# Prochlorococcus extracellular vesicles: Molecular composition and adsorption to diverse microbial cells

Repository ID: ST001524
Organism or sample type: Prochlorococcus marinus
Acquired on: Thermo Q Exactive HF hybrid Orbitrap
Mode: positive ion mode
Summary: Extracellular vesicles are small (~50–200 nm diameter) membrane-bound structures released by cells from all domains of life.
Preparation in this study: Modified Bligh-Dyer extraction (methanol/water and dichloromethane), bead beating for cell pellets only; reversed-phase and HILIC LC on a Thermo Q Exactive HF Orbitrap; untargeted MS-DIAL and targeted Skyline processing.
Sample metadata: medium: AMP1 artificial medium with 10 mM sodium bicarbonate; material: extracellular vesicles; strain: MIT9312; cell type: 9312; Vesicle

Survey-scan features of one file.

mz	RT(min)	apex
239.928	24.67	4.5e5
260.876	24.67	3.6e5
102.128	24.67	3.4e5
316.837	24.67	3.3e5
338.819	24.67	2.7e5
254.868	24.67	2.6e5
177.973	24.67	8.6e4
139.061	24.67	8.3e4
105.066	24.67	7.9e4
111.075	24.67	7.1e4
100.051	24.68	3.9e5
322.844	24.68	3.0e5
294.855	24.68	3.0e5
276.850	24.68	3.0e5
203.956	24.68	2.8e5
130.086	24.68	2.6e5
160.920	24.68	2.4e5
153.958	24.68	1.9e5
123.007	24.68	1.3e5
362.863	24.68	1.1e5
262.874	24.68	1.0e5
163.996	24.68	9.1e4
178.098	24.68	8.9e4
414.815	24.68	8.8e4
181.170	24.70	7.6e4
112.076	24.70	6.0e4
151.087	24.70	5.3e4
86.061	24.72	1.7e5
122.970	24.72	1.4e5
218.896	24.72	1.3e5
94.547	24.72	9.3e4
123.055	24.72	7.4e4
356.817	24.72	7.2e4
154.061	24.72	5.6e4
222.921	24.73	4.3e5
179.010	24.73	1.5e5
167.093	24.73	1.4e5
255.906	24.73	8.8e4
148.967	24.73	7.5e4
346.890	24.73	7.3e4
